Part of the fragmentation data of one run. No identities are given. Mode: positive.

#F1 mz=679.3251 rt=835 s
* 110.072,23%
* 129.105,11%
* 217.081,8%
* 259.091,9%
* 320.171,14%
* 321.176,10%
* 332.146,32%
* 333.149,13%
* 348.167,100%
* 349.169,15%
* 451.208,8%
* 469.205,14%
* 560.252,8%
* 579.256,8%

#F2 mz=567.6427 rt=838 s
* 166.084,8%
* 168.067,14%
* 170.044,8%
* 185.092,8%
* 203.102,80%
* 204.107,12%
* 231.099,100%
* 232.099,9%
* 241.135,9%
* 247.118,8%
* 302.135,27%
* 303.134,9%
* 459.241,8%
* 565.269,9%

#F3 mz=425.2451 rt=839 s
* 110.073,33%
* 113.073,49%
* 116.070,40%
* 118.085,22%
* 120.080,31%
* 129.103,29%
* 136.074,35%
* 201.121,41%
* 203.101,24%
* 215.138,100%
* 219.135,45%
* 226.156,27%
* 279.138,28%
* 335.173,25%

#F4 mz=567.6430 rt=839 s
* 129.102,12%
* 158.081,10%
* 168.066,21%
* 183.151,11%
* 186.092,9%
* 203.103,60%
* 213.088,16%
* 215.136,10%
* 231.098,100%
* 232.101,15%
* 244.135,11%
* 302.134,32%
* 363.219,9%
* 396.223,9%

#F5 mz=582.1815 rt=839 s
* 129.102,6%
* 165.051,4%
* 167.082,4%
* 237.043,10%
* 338.132,6%
* 383.150,100%
* 384.152,18%
* 385.150,4%
* 398.161,18%
* 459.162,7%
* 484.197,49%
* 485.195,10%
* 486.197,7%
* 502.208,9%

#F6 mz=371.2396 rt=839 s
* 102.055,14%
* 110.072,45%
* 112.088,11%
* 120.080,35%
* 127.086,40%
* 129.102,100%
* 130.086,67%
* 147.112,59%
* 156.078,12%
* 197.128,67%
* 212.138,14%
* 215.138,16%
* 225.096,12%
* 243.134,13%

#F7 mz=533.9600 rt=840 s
* 129.102,16%
* 168.064,19%
* 185.091,11%
* 203.102,100%
* 213.087,12%
* 216.097,12%
* 231.098,98%
* 232.100,12%
* 240.134,11%
* 302.135,20%
* 304.143,9%
* 310.138,14%
* 325.187,12%
* 517.244,11%

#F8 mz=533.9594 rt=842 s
* 140.071,13%
* 150.058,10%
* 155.085,8%
* 168.063,9%
* 185.092,8%
* 187.068,10%
* 203.103,100%
* 204.107,12%
* 213.085,9%
* 231.098,90%
* 232.101,14%
* 278.152,14%
* 302.135,38%
* 407.197,10%

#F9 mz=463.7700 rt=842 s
* 120.080,7%
* 201.125,5%
* 215.139,100%
* 216.141,14%

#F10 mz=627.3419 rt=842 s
* 129.101,67%
* 213.123,34%
* 231.098,69%
* 243.135,31%
* 249.111,35%
* 261.144,56%
* 313.186,38%
* 367.190,31%
* 369.173,98%
* 369.217,35%
* 371.105,36%
* 393.259,38%
* 561.289,100%
* 625.291,36%

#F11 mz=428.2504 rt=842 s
* 116.071,18%
* 120.081,25%
* 129.104,20%
* 147.115,12%
* 166.058,12%
* 187.108,13%
* 191.085,14%
* 212.103,12%
* 215.140,100%
* 216.144,12%
* 217.118,14%
* 221.103,15%
* 221.132,23%
* 244.162,12%

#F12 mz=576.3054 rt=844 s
* 110.072,26%
* 130.084,13%
* 147.115,18%
* 215.140,43%
* 234.148,14%
* 243.133,16%
* 261.146,12%
* 320.171,49%
* 321.177,25%
* 348.167,100%
* 349.171,32%
* 466.223,12%
* 471.252,12%
* 479.238,12%

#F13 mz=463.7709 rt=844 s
* 120.081,6%
* 215.139,100%
* 216.141,12%
* 245.129,4%
* 342.690,4%
* 391.728,4%

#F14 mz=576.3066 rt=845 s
* 110.071,16%
* 129.103,13%
* 215.138,11%
* 216.138,13%
* 234.144,14%
* 245.133,12%
* 300.150,10%
* 304.169,11%
* 320.173,35%
* 321.177,19%
* 348.168,100%
* 349.169,22%
* 462.741,13%
* 532.303,12%

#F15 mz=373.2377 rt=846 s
* 120.079,7%
* 129.102,100%
* 132.102,6%
* 141.103,9%
* 143.118,15%
* 156.104,9%
* 183.111,7%
* 201.123,92%
* 202.126,7%
* 240.135,24%
* 244.096,8%
* 258.143,10%
* 259.170,7%
* 260.197,21%

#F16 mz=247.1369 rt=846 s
* 110.024,61%
* 110.070,23%
* 111.091,12%
* 113.108,72%
* 124.041,21%
* 129.102,100%
* 130.104,14%
* 132.101,15%
* 136.076,14%
* 140.035,14%
* 141.102,35%
* 152.141,13%
* 156.105,21%
* 195.112,15%

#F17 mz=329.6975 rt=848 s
* 110.071,16%
* 112.087,17%
* 120.080,36%
* 129.103,33%
* 130.086,14%
* 147.112,14%
* 194.107,15%
* 217.118,25%
* 229.151,20%
* 240.146,17%
* 241.139,13%
* 244.163,16%
* 263.143,17%
* 268.140,100%

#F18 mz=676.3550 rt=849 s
* 106.052,38%
* 217.082,26%
* 231.100,54%
* 245.113,21%
* 292.114,22%
* 416.197,29%
* 456.206,31%
* 464.725,85%
* 465.220,27%
* 507.266,100%
* 507.767,34%
* 521.266,29%
* 521.769,35%
* 674.332,27%

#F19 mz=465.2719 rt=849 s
* 120.081,29%
* 129.102,33%
* 173.126,12%
* 201.123,28%
* 215.139,100%
* 216.141,18%
* 217.133,75%
* 226.155,15%
* 229.118,15%
* 229.149,14%
* 235.095,17%
* 245.127,41%
* 391.723,28%
* 460.243,30%

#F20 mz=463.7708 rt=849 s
* 120.081,31%
* 129.100,21%
* 215.138,100%
* 216.144,22%
* 217.134,39%
* 226.152,19%
* 229.117,11%
* 235.089,25%
* 245.127,26%
* 247.135,12%
* 313.119,13%
* 391.725,48%
* 392.225,26%
* 460.241,28%

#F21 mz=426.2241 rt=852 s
* 129.102,13%
* 136.077,8%
* 147.113,15%
* 181.061,20%
* 199.071,9%
* 215.138,8%
* 217.082,70%
* 226.156,10%
* 244.166,100%
* 245.076,18%
* 245.168,15%
* 265.119,15%
* 328.115,11%
* 343.234,9%

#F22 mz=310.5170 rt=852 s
* 101.068,12%
* 110.072,29%
* 113.071,17%
* 115.084,13%
* 120.081,100%
* 121.082,25%
* 129.103,88%
* 130.086,18%
* 136.075,34%
* 165.055,28%
* 215.137,22%
* 226.122,13%
* 226.156,26%
* 258.142,12%

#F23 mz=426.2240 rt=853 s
* 129.103,13%
* 136.077,13%
* 147.112,14%
* 181.061,15%
* 199.070,11%
* 215.140,10%
* 217.082,40%
* 226.156,9%
* 237.123,15%
* 244.166,100%
* 245.077,18%
* 245.168,13%
* 265.119,13%
* 343.234,12%

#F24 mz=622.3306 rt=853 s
* 203.103,100%
* 204.107,14%
* 205.100,5%
* 229.119,5%
* 231.096,11%
* 247.130,9%
* 265.130,4%
* 274.105,5%
* 332.141,8%
* 456.213,4%
* 460.219,4%
* 507.259,9%
* 507.764,5%
* 619.319,4%

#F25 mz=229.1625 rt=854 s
* 97.074,5%
* 100.111,5%
* 110.024,8%
* 112.087,5%
* 113.071,12%
* 115.055,8%
* 116.071,100%
* 125.068,8%
* 129.104,17%
* 130.962,5%
* 138.126,10%
* 165.086,7%
* 166.124,7%
* 181.100,7%

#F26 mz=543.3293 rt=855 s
* 129.102,96%
* 130.086,35%
* 145.096,23%
* 147.113,77%
* 173.093,29%
* 197.129,27%
* 225.124,21%
* 230.150,23%
* 248.160,100%
* 268.164,30%
* 296.161,43%
* 319.197,60%
* 397.208,42%
* 525.306,20%

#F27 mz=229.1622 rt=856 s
* 96.079,8%
* 97.998,8%
* 100.110,8%
* 101.119,12%
* 110.074,8%
* 113.080,8%
* 114.054,8%
* 115.053,9%
* 116.071,100%
* 118.970,12%
* 125.070,11%
* 138.128,17%
* 169.084,9%
* 181.096,11%

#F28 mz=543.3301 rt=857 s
* 129.102,86%
* 130.086,29%
* 145.097,28%
* 147.113,89%
* 173.092,19%
* 197.129,16%
* 230.150,40%
* 248.161,100%
* 249.164,14%
* 268.164,16%
* 296.160,32%
* 319.198,35%
* 397.209,26%
* 525.301,13%

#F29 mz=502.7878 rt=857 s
* 118.086,85%
* 129.102,34%
* 145.096,38%
* 173.092,64%
* 189.123,100%
* 290.171,42%
* 358.192,35%
* 358.685,23%
* 391.195,23%
* 399.708,74%
* 400.208,55%
* 408.713,46%
* 435.228,36%
* 500.272,27%

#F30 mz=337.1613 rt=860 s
* 110.071,27%
* 115.086,14%
* 120.055,21%
* 120.080,100%
* 121.086,20%
* 129.066,16%
* 129.102,55%
* 130.068,27%
* 130.089,17%
* 136.076,18%
* 139.086,22%
* 171.075,18%
* 177.102,30%
* 229.116,15%

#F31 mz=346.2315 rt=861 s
* 110.071,26%
* 120.080,41%
* 129.102,100%
* 130.086,19%
* 132.101,21%
* 136.079,24%
* 144.066,47%
* 147.112,33%
* 189.087,34%
* 200.139,23%
* 227.100,19%
* 229.156,21%
* 244.165,23%
* 251.148,20%

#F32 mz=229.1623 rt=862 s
* 100.959,10%
* 101.962,12%
* 103.054,13%
* 110.069,14%
* 112.089,11%
* 114.055,15%
* 116.071,100%
* 117.073,11%
* 118.972,15%
* 122.097,10%
* 125.076,11%
* 131.062,11%
* 140.087,11%
* 170.021,14%

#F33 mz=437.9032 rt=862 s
* 110.072,35%
* 118.086,20%
* 129.103,37%
* 132.102,24%
* 147.114,21%
* 173.128,50%
* 210.021,58%
* 217.084,24%
* 218.150,19%
* 274.101,21%
* 313.059,100%
* 319.197,28%
* 336.129,28%
* 354.140,45%

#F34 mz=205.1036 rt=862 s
* 91.056,12%
* 115.055,45%
* 116.054,14%
* 117.057,28%
* 118.065,100%
* 119.069,16%
* 130.065,19%
* 132.081,30%
* 142.065,29%
* 142.889,6%
* 143.073,20%
* 144.079,17%
* 146.061,22%
* 158.084,7%

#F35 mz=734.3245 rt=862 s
* 129.103,100%
* 203.104,12%
* 226.117,43%
* 227.061,11%
* 227.121,13%
* 244.129,69%
* 275.168,11%
* 355.160,30%
* 362.138,42%
* 363.141,11%
* 373.171,40%
* 374.176,12%
* 495.225,11%
* 585.249,11%

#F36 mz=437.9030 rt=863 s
* 110.070,37%
* 129.102,39%
* 147.112,41%
* 173.129,48%
* 210.020,44%
* 215.140,31%
* 218.151,37%
* 235.109,26%
* 297.155,28%
* 313.059,100%
* 314.063,27%
* 319.198,30%
* 336.133,27%
* 354.142,71%

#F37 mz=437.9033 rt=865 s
* 110.071,29%
* 118.086,28%
* 120.080,25%
* 129.102,26%
* 147.113,35%
* 166.053,36%
* 189.085,38%
* 210.021,56%
* 218.150,47%
* 265.121,38%
* 274.106,25%
* 313.059,100%
* 314.066,29%
* 354.140,35%

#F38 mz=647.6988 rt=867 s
* 132.100,16%
* 189.119,17%
* 203.099,52%
* 231.098,100%
* 232.104,18%
* 247.110,16%
* 263.114,16%
* 274.084,17%
* 302.134,52%
* 316.113,25%
* 429.198,40%
* 501.230,21%
* 644.315,20%
* 644.399,35%

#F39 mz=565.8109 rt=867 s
* 129.102,100%
* 136.079,27%
* 143.084,26%
* 187.105,38%
* 215.101,26%
* 217.077,28%
* 226.119,53%
* 227.120,25%
* 229.116,33%
* 229.156,49%
* 243.146,43%
* 260.196,43%
* 386.172,33%
* 564.272,37%

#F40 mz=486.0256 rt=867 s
* 129.101,15%
* 140.072,22%
* 155.081,13%
* 168.066,17%
* 173.092,19%
* 183.148,32%
* 185.091,17%
* 201.086,13%
* 203.102,100%
* 211.146,13%
* 213.087,22%
* 231.098,63%
* 242.151,13%
* 243.133,17%

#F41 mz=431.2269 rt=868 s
* 120.081,26%
* 129.102,17%
* 141.101,8%
* 156.100,10%
* 166.085,9%
* 183.114,10%
* 187.142,7%
* 197.129,8%
* 201.123,58%
* 203.102,100%
* 204.107,10%
* 230.108,8%
* 240.132,8%
* 242.149,8%

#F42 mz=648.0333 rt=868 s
* 129.105,21%
* 170.045,14%
* 203.100,55%
* 215.140,14%
* 231.098,100%
* 232.098,13%
* 233.108,15%
* 253.119,15%
* 302.134,35%
* 316.115,38%
* 318.161,16%
* 429.197,44%
* 500.236,15%
* 645.360,17%

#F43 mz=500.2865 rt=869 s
* 129.102,100%
* 195.111,14%
* 197.129,31%
* 205.098,11%
* 222.125,29%
* 240.134,89%
* 241.137,13%
* 243.134,33%
* 286.139,13%
* 323.172,14%
* 351.165,26%
* 369.178,47%
* 370.176,13%
* 387.188,9%

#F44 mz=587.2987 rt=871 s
* 116.070,7%
* 120.080,16%
* 129.103,12%
* 158.118,9%
* 166.087,21%
* 227.102,16%
* 237.124,20%
* 324.118,8%
* 344.181,100%
* 345.182,17%
* 453.165,10%
* 460.214,9%
* 504.741,9%
* 587.291,8%

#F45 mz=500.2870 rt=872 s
* 129.102,100%
* 195.115,12%
* 197.128,19%
* 222.123,23%
* 240.134,82%
* 241.135,16%
* 243.135,44%
* 244.135,9%
* 286.139,18%
* 323.171,9%
* 341.182,12%
* 351.166,33%
* 369.176,63%
* 370.177,16%

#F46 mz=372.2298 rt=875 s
* 120.080,10%
* 129.102,72%
* 130.048,11%
* 130.103,10%
* 136.076,7%
* 173.129,100%
* 174.132,11%
* 186.122,21%
* 201.123,16%
* 215.140,14%
* 217.082,6%
* 229.154,52%
* 230.160,9%
* 297.157,10%

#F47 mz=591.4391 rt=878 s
* 116.107,30%
* 129.102,56%
* 132.100,19%
* 136.074,17%
* 158.118,100%
* 186.123,14%
* 197.129,14%
* 201.121,22%
* 217.080,16%
* 227.105,21%
* 229.118,16%
* 246.148,15%
* 313.064,15%
* 344.181,26%

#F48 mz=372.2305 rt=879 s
* 110.071,12%
* 115.087,7%
* 129.103,87%
* 130.105,8%
* 136.077,9%
* 173.128,100%
* 174.131,7%
* 186.124,19%
* 201.124,15%
* 215.140,6%
* 229.155,65%
* 230.156,7%
* 240.132,14%
* 297.157,7%

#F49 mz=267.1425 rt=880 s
* 103.055,14%
* 107.054,6%
* 110.070,11%
* 120.082,100%
* 121.084,12%
* 129.102,8%
* 130.088,6%
* 130.108,5%
* 131.050,8%
* 136.074,5%
* 146.062,5%
* 158.098,6%
* 166.085,6%
* 176.107,6%

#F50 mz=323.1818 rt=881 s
* 110.071,24%
* 113.071,44%
* 120.081,100%
* 121.086,12%
* 124.086,8%
* 129.103,27%
* 130.063,9%
* 141.066,8%
* 155.082,12%
* 156.077,22%
* 159.081,9%
* 166.086,25%
* 215.122,10%
* 243.115,10%

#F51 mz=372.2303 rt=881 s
* 115.086,7%
* 120.080,7%
* 128.107,6%
* 129.102,100%
* 132.101,10%
* 136.075,7%
* 173.128,81%
* 186.123,23%
* 201.123,8%
* 215.139,16%
* 229.155,46%
* 240.134,22%
* 270.189,6%
* 297.154,14%

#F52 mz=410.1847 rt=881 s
* 102.055,29%
* 120.082,26%
* 129.102,100%
* 132.102,22%
* 183.115,30%
* 185.091,23%
* 201.120,35%
* 212.094,22%
* 215.136,31%
* 217.083,21%
* 229.155,86%
* 235.108,34%
* 240.133,51%
* 357.252,22%

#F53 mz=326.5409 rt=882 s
* 110.072,53%
* 120.081,13%
* 127.085,24%
* 129.102,70%
* 136.074,18%
* 155.082,22%
* 156.077,100%
* 187.072,16%
* 199.180,41%
* 200.140,23%
* 229.154,10%
* 231.123,15%
* 284.125,37%
* 300.157,18%

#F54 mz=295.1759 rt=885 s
* 103.052,12%
* 110.071,16%
* 116.071,13%
* 119.050,23%
* 120.081,100%
* 123.046,16%
* 129.103,31%
* 130.060,12%
* 136.077,74%
* 158.118,18%
* 159.093,17%
* 165.055,24%
* 170.058,13%
* 182.082,12%

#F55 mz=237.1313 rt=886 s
* 103.055,18%
* 120.081,100%
* 121.085,18%
* 130.087,4%
* 131.049,5%
* 168.036,5%

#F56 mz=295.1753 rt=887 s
* 102.055,13%
* 110.070,34%
* 119.049,27%
* 120.081,100%
* 121.081,12%
* 123.044,34%
* 127.086,11%
* 129.104,38%
* 130.064,12%
* 136.074,42%
* 156.072,13%
* 159.090,11%
* 165.054,20%
* 166.086,16%

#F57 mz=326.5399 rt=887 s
* 110.071,91%
* 120.082,32%
* 129.102,100%
* 130.106,25%
* 136.075,30%
* 141.065,19%
* 155.080,32%
* 156.077,48%
* 187.073,22%
* 199.181,26%
* 229.154,47%
* 284.122,22%
* 284.176,16%
* 300.155,17%

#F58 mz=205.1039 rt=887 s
* 115.054,32%
* 117.058,30%
* 118.065,100%
* 119.068,14%
* 130.065,22%
* 131.069,6%
* 132.081,19%
* 142.065,23%
* 143.073,54%
* 144.081,28%
* 145.090,7%
* 146.060,38%
* 159.093,9%
* 170.061,11%

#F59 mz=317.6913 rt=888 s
* 102.057,14%
* 110.068,14%
* 120.081,67%
* 129.102,100%
* 132.101,17%
* 166.088,20%
* 171.075,25%
* 173.093,25%
* 185.089,16%
* 222.122,20%
* 229.152,23%
* 240.136,27%
* 243.170,16%
* 260.193,15%

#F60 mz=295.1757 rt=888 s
* 103.055,14%
* 110.072,16%
* 113.110,14%
* 120.082,100%
* 123.044,14%
* 128.108,13%
* 129.102,21%
* 130.086,21%
* 132.080,15%
* 136.077,27%
* 159.091,16%
* 165.055,19%
* 166.084,25%
* 170.059,14%

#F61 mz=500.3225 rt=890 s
* 115.087,9%
* 129.102,32%
* 159.079,11%
* 167.082,10%
* 185.164,31%
* 187.108,100%
* 188.110,11%
* 201.120,12%
* 213.159,26%
* 214.158,11%
* 215.136,10%
* 260.204,12%
* 288.157,19%
* 314.209,13%

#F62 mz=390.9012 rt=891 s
* 102.054,29%
* 120.066,49%
* 124.088,18%
* 129.102,100%
* 132.102,17%
* 136.076,26%
* 143.119,13%
* 159.076,13%
* 231.095,25%
* 241.081,23%
* 243.132,38%
* 247.144,25%
* 281.126,12%
* 292.169,21%

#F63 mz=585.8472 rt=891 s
* 129.103,100%
* 133.057,12%
* 169.133,18%
* 182.083,13%
* 203.105,21%
* 217.115,13%
* 247.146,27%
* 263.140,12%
* 292.167,39%
* 302.134,30%
* 343.201,13%
* 360.186,12%
* 477.299,16%
* 501.226,12%

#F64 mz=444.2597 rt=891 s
* 129.102,17%
* 136.075,11%
* 171.076,7%
* 173.091,8%
* 173.128,13%
* 188.102,21%
* 201.123,13%
* 215.141,13%
* 216.099,12%
* 217.077,7%
* 229.117,10%
* 229.155,100%
* 230.155,15%
* 427.224,7%

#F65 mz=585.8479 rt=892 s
* 129.103,100%
* 130.106,14%
* 182.081,12%
* 189.083,22%
* 219.133,13%
* 229.159,13%
* 245.123,13%
* 247.146,20%
* 275.136,14%
* 292.167,64%
* 472.215,12%
* 476.763,12%
* 543.306,12%
* 584.332,15%

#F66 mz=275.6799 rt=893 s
* 110.072,74%
* 120.080,74%
* 130.064,31%
* 132.081,33%
* 142.062,22%
* 144.081,63%
* 159.091,100%
* 166.061,24%
* 166.085,20%
* 170.058,19%
* 181.108,24%
* 209.103,34%
* 235.118,74%
* 259.107,17%

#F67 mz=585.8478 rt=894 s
* 129.101,100%
* 130.107,26%
* 137.075,17%
* 169.133,13%
* 171.114,15%
* 219.133,25%
* 229.154,13%
* 244.166,15%
* 292.165,69%
* 293.173,21%
* 313.060,18%
* 420.223,14%
* 526.300,41%
* 526.802,15%

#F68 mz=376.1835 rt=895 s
* 102.055,64%
* 120.080,40%
* 129.103,95%
* 132.103,27%
* 136.076,24%
* 154.051,32%
* 157.062,46%
* 171.075,25%
* 172.059,26%
* 181.061,100%
* 185.056,35%
* 197.129,34%
* 199.071,32%
* 217.081,75%

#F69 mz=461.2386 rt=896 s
* 102.055,22%
* 118.085,16%
* 129.103,30%
* 132.102,20%
* 156.103,23%
* 173.093,16%
* 183.113,95%
* 187.108,45%
* 201.123,100%
* 202.127,16%
* 211.109,28%
* 217.082,19%
* 233.113,29%
* 243.131,17%

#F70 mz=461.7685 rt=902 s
* 129.103,18%
* 136.076,69%
* 165.055,41%
* 182.081,100%
* 201.122,87%
* 215.140,28%
* 229.118,18%
* 295.165,23%
* 299.704,25%
* 314.674,40%
* 357.219,32%
* 357.721,25%
* 371.216,30%
* 404.238,42%

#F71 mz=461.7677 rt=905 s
* 129.102,41%
* 136.076,38%
* 165.054,33%
* 182.081,100%
* 201.123,48%
* 215.138,38%
* 229.154,19%
* 243.132,17%
* 247.111,15%
* 314.674,44%
* 357.219,34%
* 371.215,24%
* 371.716,20%
* 404.238,18%

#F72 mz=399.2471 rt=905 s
* 110.071,19%
* 113.071,13%
* 115.085,15%
* 116.070,17%
* 120.081,26%
* 129.102,16%
* 132.100,23%
* 181.097,19%
* 209.092,52%
* 251.113,16%
* 268.138,21%
* 269.124,13%
* 271.178,14%
* 286.150,100%

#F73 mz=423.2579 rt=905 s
* 120.081,63%
* 129.102,100%
* 132.102,39%
* 136.076,50%
* 165.056,23%
* 166.086,31%
* 173.127,21%
* 177.102,22%
* 184.071,23%
* 195.041,28%
* 229.094,31%
* 242.185,22%
* 260.196,39%
* 373.279,36%

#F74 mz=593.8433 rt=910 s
* 118.086,45%
* 129.101,29%
* 229.117,100%
* 241.079,17%
* 243.110,43%
* 247.129,44%
* 258.106,17%
* 357.179,18%
* 370.241,18%
* 430.157,21%
* 462.256,17%
* 470.764,22%
* 483.331,19%
* 535.286,23%

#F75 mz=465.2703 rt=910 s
* 120.080,100%
* 136.075,36%
* 150.061,24%
* 166.087,25%
* 185.053,28%
* 188.070,30%
* 201.124,24%
* 203.068,23%
* 215.140,96%
* 237.123,77%
* 243.133,52%
* 244.137,29%
* 263.137,29%
* 361.184,28%

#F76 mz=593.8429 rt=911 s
* 118.087,23%
* 129.103,32%
* 132.100,28%
* 136.074,26%
* 188.073,32%
* 189.121,26%
* 205.097,37%
* 229.119,95%
* 244.166,26%
* 247.129,100%
* 258.110,22%
* 280.129,25%
* 483.331,31%
* 535.290,26%

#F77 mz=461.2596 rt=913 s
* 120.080,25%
* 129.101,41%
* 132.101,25%
* 150.059,100%
* 173.127,26%
* 187.144,27%
* 188.069,36%
* 201.124,33%
* 215.139,24%
* 217.119,78%
* 229.154,49%
* 230.116,37%
* 249.125,47%
* 323.184,25%

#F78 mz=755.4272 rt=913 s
* 205.095,13%
* 214.119,14%
* 230.114,61%
* 343.198,50%
* 385.219,14%
* 398.235,17%
* 413.215,41%
* 415.268,13%
* 438.233,22%
* 498.302,30%
* 499.302,15%
* 509.273,16%
* 526.300,100%
* 527.301,22%

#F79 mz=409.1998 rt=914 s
* 120.080,8%
* 129.104,5%
* 132.081,4%
* 144.080,8%
* 146.061,28%
* 159.091,9%
* 170.058,4%
* 188.071,100%
* 189.074,12%
* 201.121,4%
* 205.097,13%

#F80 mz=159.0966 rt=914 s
* 88.028,8%
* 101.858,9%
* 105.072,16%
* 115.054,84%
* 116.058,14%
* 117.057,100%
* 118.061,31%
* 130.065,89%
* 131.070,31%
* 132.079,32%
* 140.050,16%
* 142.066,11%
* 143.073,16%
* 157.074,13%

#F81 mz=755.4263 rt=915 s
* 189.130,16%
* 230.114,74%
* 285.162,15%
* 327.203,19%
* 343.198,56%
* 344.201,19%
* 398.240,21%
* 413.212,29%
* 438.236,17%
* 498.305,39%
* 509.272,15%
* 510.278,15%
* 526.298,100%
* 527.306,40%

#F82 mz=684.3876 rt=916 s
* 129.101,69%
* 229.152,42%
* 230.112,100%
* 233.150,37%
* 297.157,34%
* 313.063,32%
* 314.182,37%
* 324.171,29%
* 325.149,66%
* 342.178,41%
* 343.195,43%
* 427.266,39%
* 455.264,79%
* 483.219,41%

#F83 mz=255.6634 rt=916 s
* 110.072,100%
* 111.073,13%
* 113.071,11%
* 120.081,23%
* 130.067,12%
* 136.077,10%
* 138.065,16%
* 178.134,35%
* 191.087,10%
* 206.125,22%
* 223.155,72%
* 233.139,10%
* 234.120,12%
* 251.150,42%

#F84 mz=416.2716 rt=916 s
* 110.072,31%
* 120.081,18%
* 129.103,52%
* 155.081,16%
* 156.076,85%
* 200.139,19%
* 201.126,18%
* 229.154,47%
* 284.124,29%
* 284.172,18%
* 355.208,22%
* 355.281,45%
* 383.277,100%
* 384.278,33%

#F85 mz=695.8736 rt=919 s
* 203.124,19%
* 215.140,28%
* 216.098,17%
* 244.092,100%
* 329.184,26%
* 357.177,86%
* 358.182,48%
* 497.232,24%
* 514.261,48%
* 515.266,24%
* 516.283,17%
* 613.328,39%
* 614.327,20%
* 674.348,17%

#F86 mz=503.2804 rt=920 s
* 118.087,51%
* 129.102,47%
* 132.103,30%
* 173.092,26%
* 189.087,27%
* 189.123,52%
* 217.083,34%
* 230.113,29%
* 243.135,100%
* 245.076,75%
* 261.146,38%
* 374.119,56%
* 400.200,63%
* 475.211,25%

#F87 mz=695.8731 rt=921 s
* 215.140,24%
* 216.099,31%
* 231.114,24%
* 244.091,100%
* 295.167,18%
* 352.198,19%
* 357.177,73%
* 405.205,17%
* 454.238,17%
* 514.259,58%
* 596.302,17%
* 613.325,39%
* 614.334,28%
* 684.365,44%

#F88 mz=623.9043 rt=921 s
* 129.102,100%
* 156.076,33%
* 187.108,20%
* 215.140,22%
* 263.102,14%
* 272.170,15%
* 313.058,14%
* 359.265,17%
* 391.232,18%
* 415.243,13%
* 490.301,35%
* 621.395,56%
* 622.274,23%
* 622.401,19%

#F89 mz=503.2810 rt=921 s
* 118.086,21%
* 120.083,23%
* 173.092,33%
* 187.106,19%
* 189.125,20%
* 217.084,45%
* 231.097,17%
* 243.133,82%
* 245.078,100%
* 261.144,22%
* 262.151,19%
* 313.057,20%
* 374.119,46%
* 400.206,22%

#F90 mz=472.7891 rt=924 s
* 120.080,23%
* 129.102,39%
* 132.101,100%
* 143.117,19%
* 147.112,23%
* 159.090,17%
* 201.087,20%
* 201.124,31%
* 229.118,25%
* 229.155,26%
* 231.170,56%
* 244.095,18%
* 443.262,18%
* 470.298,20%

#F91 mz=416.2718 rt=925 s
* 102.054,29%
* 110.071,39%
* 129.102,83%
* 132.102,71%
* 155.082,40%
* 156.077,100%
* 187.072,49%
* 200.141,38%
* 229.155,60%
* 270.195,47%
* 284.125,31%
* 355.282,39%
* 383.275,92%
* 384.280,38%

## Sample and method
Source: Homo sapiens
MS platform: maXis
Study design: Sputum samples from people with cystic fibrosis are compared with samples from non-CF (healthy) individuals by LC-MS/MS on a maXis instrument. The design supports a comparison of disease groups.
Run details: method: maXis instrument, HPLC; material: sputum; clinical group: cystic fibrosis
Title: CF sputum HPLC CF v non-CF maxis
Keywords: Cystic Fibrosis
